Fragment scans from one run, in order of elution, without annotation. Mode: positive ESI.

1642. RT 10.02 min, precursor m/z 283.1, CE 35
104.1/2
134.2/13
135.2/2
210.3/2
211.3/6
247.3/5
264.7/4
265.9/100
267.1/3

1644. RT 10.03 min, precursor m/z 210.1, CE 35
175.1/9
179.1/5
193.0/100
194.0/3

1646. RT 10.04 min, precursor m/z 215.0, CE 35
74.0/5
85.0/2
88.1/2
130.1/2
151.1/4
155.1/7
158.1/4
159.1/9
169.0/66
171.0/7
173.1/10
186.1/4
187.0/19
196.5/4
197.1/100
198.2/16
206.3/3
215.2/5

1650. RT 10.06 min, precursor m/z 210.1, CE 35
175.1/9
179.1/5
193.0/100
194.0/2

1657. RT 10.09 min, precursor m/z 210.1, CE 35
175.1/8
193.0/100

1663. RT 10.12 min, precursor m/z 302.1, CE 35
122.0/31
140.0/100
266.2/2
284.2/7

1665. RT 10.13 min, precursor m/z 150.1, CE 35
104.0/34
133.0/100

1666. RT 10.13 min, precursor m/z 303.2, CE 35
122.1/3
140.1/8
141.2/5
158.1/100

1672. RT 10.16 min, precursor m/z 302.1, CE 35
122.1/39
140.1/100
182.0/2
266.2/3
284.1/10

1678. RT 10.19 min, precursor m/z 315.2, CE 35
158.2/100
297.2/2

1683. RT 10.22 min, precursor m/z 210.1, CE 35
175.0/8
193.0/100

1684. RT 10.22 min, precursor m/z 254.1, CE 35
153.1/10
162.9/8
206.3/3
208.2/4
213.2/4
218.4/5
219.1/11
230.9/5
235.6/3
236.4/55
237.1/100
239.2/3

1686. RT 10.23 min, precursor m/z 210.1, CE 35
175.0/10
179.1/5
192.9/100
194.0/2

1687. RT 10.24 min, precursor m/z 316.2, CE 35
101.1/7
136.9/42
154.1/3
158.1/25
159.2/3
253.1/3
298.2/36
299.0/100

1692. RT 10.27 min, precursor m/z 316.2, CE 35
101.1/7
136.9/47
158.2/6
253.0/3
297.1/4
298.2/27
298.9/100

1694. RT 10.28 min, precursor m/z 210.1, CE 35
175.0/8
193.0/100

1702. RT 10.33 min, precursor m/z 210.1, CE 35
175.1/9
192.9/100

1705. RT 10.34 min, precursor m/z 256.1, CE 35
86.2/2
97.2/11
99.1/8
114.1/24
155.2/94
210.1/4
212.2/2
228.3/2
239.0/100

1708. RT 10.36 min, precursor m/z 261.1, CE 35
122.1/12
140.1/14
171.1/17
185.1/6
197.1/9
199.0/13
201.3/6
215.2/15
216.6/11
220.1/9
231.1/6
233.0/13
243.2/100
244.2/11
245.2/7
246.2/10
247.1/9
252.6/6

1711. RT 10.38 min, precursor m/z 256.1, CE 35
97.0/11
99.0/9
111.1/2
114.1/25
155.1/100
210.1/3
212.3/4
239.0/85

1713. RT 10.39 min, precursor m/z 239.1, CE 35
85.0/6
127.0/10
133.2/4
143.1/2
145.1/32
155.0/5
163.0/100
185.0/5
193.2/2
195.1/2
196.1/8
197.1/6
203.0/14
209.2/5
210.3/20
211.2/10
221.1/23
223.2/9

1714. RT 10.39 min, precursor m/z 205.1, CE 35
74.0/27
75.1/21
102.0/10
103.1/15
118.1/2
119.2/3
120.1/15
121.2/19
144.2/17
145.1/92
159.2/8
160.1/43
162.2/5
165.1/4
178.1/3
188.0/10
189.2/100

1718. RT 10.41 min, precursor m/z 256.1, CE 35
86.0/2
97.0/11
99.1/9
114.1/25
155.1/100
210.1/4
211.1/2
212.2/5
228.3/2
238.4/9
239.1/70
241.2/2

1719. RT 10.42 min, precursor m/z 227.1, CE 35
123.3/2
124.0/3
135.2/3
142.0/100
169.1/7
181.1/6
183.0/7
191.1/5
195.2/4
199.3/4
208.5/5
209.2/35

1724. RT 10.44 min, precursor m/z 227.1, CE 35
123.1/2
124.0/2
142.0/100
169.2/4
181.2/2
183.2/4
191.2/4
209.2/32

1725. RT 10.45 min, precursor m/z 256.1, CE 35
86.1/2
97.0/12
99.0/10
111.2/2
114.0/25
155.1/100
210.1/5
212.3/4
228.3/3
238.4/12
239.1/53
241.2/2

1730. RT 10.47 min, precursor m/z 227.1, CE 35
140.1/2
142.0/100
169.1/4
183.1/5
191.2/4
195.0/3
199.2/3
209.1/31
210.1/4

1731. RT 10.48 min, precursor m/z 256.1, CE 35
97.1/12
99.1/9
111.0/2
114.1/25
155.1/100
210.1/4
211.2/2
212.3/3
228.3/2
238.4/10
239.2/63
241.3/2

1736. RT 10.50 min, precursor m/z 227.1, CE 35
97.1/2
124.0/3
140.1/3
142.0/100
155.1/2
166.1/2
169.2/4
181.2/2
183.1/6
195.2/3
199.1/5
208.6/4
209.2/35
210.2/2

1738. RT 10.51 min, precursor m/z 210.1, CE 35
175.0/9
193.0/100

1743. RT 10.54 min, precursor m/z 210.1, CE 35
175.1/7
192.9/100

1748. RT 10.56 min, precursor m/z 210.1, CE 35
175.0/7
192.9/100

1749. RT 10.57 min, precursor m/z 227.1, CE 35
109.1/2
124.0/2
135.1/2
140.1/3
142.1/100
155.0/2
169.1/9
170.1/3
181.2/5
183.2/6
184.2/3
191.2/7
195.0/5
199.3/2
209.1/52
210.2/6
211.2/3
212.2/2

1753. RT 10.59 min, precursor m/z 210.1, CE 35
175.0/8
192.9/100

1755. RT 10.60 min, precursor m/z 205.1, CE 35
73.9/34
74.9/16
102.1/14
103.1/12
116.0/2
118.1/3
119.2/4
120.1/17
121.0/19
144.2/25
145.1/91
159.1/13
160.0/50
162.1/5
165.0/9
183.0/5
188.1/10
189.2/100

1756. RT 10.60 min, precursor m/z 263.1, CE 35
84.1/11
100.1/13
102.1/27
118.2/10
120.0/61
128.0/11
155.0/23
156.2/25
173.0/25
183.2/43
199.1/18
202.1/58
205.1/8
217.1/42
219.2/59
235.0/47
245.1/100
246.0/22

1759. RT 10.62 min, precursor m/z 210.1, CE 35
175.0/8
192.9/100

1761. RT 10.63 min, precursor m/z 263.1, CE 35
84.0/10
99.9/13
101.9/23
118.1/8
120.0/56
128.1/13
146.2/8
155.1/22
156.1/19
173.1/16
183.0/41
199.0/20
202.2/53
217.1/31
219.2/55
235.0/45
245.1/100
246.1/26

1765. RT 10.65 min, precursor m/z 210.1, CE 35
175.0/8
192.9/100

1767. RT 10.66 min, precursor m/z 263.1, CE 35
84.0/9
100.0/10
102.0/23
118.1/13
120.0/65
128.1/12
155.1/27
156.2/21
173.0/15
183.1/42
199.2/20
200.1/9
202.1/62
217.1/31
219.2/59
235.1/35
245.1/100
246.2/25

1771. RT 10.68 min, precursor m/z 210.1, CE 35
175.1/9
192.9/100

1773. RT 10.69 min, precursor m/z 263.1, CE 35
84.0/12
100.0/12
102.1/25
118.1/11
120.0/67
128.0/11
138.1/7
155.1/18
156.1/21
173.1/15
183.1/38
199.0/25
202.1/61
217.0/26
219.2/52
235.0/31
245.1/100
246.1/22

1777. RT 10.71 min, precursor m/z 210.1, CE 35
175.1/8
192.9/100

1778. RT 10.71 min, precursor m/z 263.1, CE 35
84.1/12
99.9/13
102.1/28
118.0/13
120.1/68
128.1/11
146.1/10
155.1/29
156.1/24
173.1/11
183.1/48
199.0/20
202.2/72
217.1/30
219.1/65
235.0/40
245.1/100
246.2/29

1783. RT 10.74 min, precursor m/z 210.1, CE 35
175.1/8
193.0/100

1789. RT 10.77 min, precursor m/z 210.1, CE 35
175.0/8
193.0/100

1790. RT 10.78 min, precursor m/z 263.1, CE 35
84.0/10
99.9/12
102.1/26
118.0/13
120.0/65
128.0/14
146.1/9
155.2/22
156.1/18
173.1/10
183.1/43
199.0/17
202.2/60
217.0/28
219.1/49
234.9/24
245.1/100
246.1/23

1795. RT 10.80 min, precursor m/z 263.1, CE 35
83.9/12
100.0/15
102.0/25
118.1/9
120.1/61
128.1/13
155.1/27
156.1/20
173.1/12
183.1/38
199.1/22
200.1/9
202.1/56
217.0/27
219.2/50
234.9/24
245.1/100
246.2/26

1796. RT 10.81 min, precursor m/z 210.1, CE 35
175.0/9
193.0/100

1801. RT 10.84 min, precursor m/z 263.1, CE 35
84.1/13
100.0/13
102.0/24
118.0/11
120.0/68
128.1/16
155.1/28
156.1/23
173.1/9
183.2/41
199.1/23
201.6/15
202.2/49
217.0/26
219.1/57
235.0/26
245.1/100
246.1/25

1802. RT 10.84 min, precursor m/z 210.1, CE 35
175.1/9
192.9/100

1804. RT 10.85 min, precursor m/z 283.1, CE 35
104.0/3
134.1/12
135.1/3
163.2/2
210.4/2
211.2/4
247.3/4
264.7/3
265.3/21
266.0/100
267.2/3

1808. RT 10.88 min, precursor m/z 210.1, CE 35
175.0/9
193.0/100
195.2/2

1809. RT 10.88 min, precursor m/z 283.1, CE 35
104.1/3
134.1/10
135.2/2
163.0/2
211.3/3
247.3/5
264.9/6
265.8/100
267.1/2

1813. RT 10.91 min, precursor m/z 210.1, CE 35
175.0/9
192.9/100
195.2/2

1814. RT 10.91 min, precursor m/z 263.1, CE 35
84.0/10
100.1/11
102.1/22
118.0/8
120.0/57
128.1/11
138.1/9
155.1/20
156.2/17
183.1/37
199.1/17
202.2/57
217.0/34
219.2/52
235.2/29
245.1/100
246.2/24
247.2/8

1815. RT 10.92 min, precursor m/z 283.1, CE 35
104.1/3
134.1/14
135.1/4
163.1/3
210.3/3
211.2/7
247.3/5
265.3/32
266.0/100
267.2/4

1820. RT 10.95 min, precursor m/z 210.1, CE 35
175.0/8
182.2/2
192.9/100
195.2/3

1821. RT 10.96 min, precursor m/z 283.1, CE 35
95.1/2
104.1/4
121.1/2
134.1/26
135.2/5
163.1/4
210.3/4
211.1/10
212.3/2
237.3/2
241.3/4
247.3/9
255.2/2
265.4/62
266.1/100
267.2/4

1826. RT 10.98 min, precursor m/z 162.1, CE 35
102.0/5
116.0/100
120.1/4
144.0/9

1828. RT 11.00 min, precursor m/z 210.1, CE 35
175.1/8
182.1/3
192.9/100
195.3/5

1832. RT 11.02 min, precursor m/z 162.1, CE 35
102.1/5
116.0/100
120.1/5
144.0/8

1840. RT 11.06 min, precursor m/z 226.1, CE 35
163.1/11
180.2/2
208.9/100

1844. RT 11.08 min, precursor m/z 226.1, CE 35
163.0/12
208.9/100

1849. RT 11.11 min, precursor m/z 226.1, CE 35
163.0/12
208.9/100

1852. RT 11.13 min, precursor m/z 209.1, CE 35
145.0/14
149.1/4
151.1/3
153.2/4
163.0/100
167.1/3
168.1/6
173.1/3
181.2/4
186.0/3
188.6/35
191.0/26
192.3/4
193.1/22
194.2/2
197.3/21
208.8/3

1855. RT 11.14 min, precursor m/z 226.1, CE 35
163.0/13
208.8/100

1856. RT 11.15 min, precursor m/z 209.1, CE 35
145.0/13
149.2/2
151.2/3
153.1/2
163.0/100
167.2/3
168.1/4
181.2/4
188.6/33
191.1/24
192.9/17
196.7/2
197.4/17
209.1/2

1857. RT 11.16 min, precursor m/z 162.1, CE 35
102.0/6
116.1/100
120.1/5
144.0/13

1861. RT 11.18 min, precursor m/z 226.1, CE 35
162.9/13
208.8/100

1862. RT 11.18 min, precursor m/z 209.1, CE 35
145.0/12
151.0/2
162.9/100
168.1/4
181.2/2
188.6/22
191.1/19
193.1/12
197.3/11

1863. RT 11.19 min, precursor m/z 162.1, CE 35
102.1/5
116.1/100
120.0/6
144.0/13

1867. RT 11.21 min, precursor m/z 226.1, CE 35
162.9/13
208.9/100

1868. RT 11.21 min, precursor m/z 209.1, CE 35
145.1/12
151.2/3
153.1/2
162.5/13
163.1/100
168.1/3
173.0/2
181.3/3
188.6/24
191.1/15
193.0/13
197.3/10

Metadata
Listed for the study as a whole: Medicago truncatula, blank sample
MS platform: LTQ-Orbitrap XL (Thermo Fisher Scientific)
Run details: organism: Medicago truncatula; treatment: Unlabeled; cultivar: Jemalong A17
Data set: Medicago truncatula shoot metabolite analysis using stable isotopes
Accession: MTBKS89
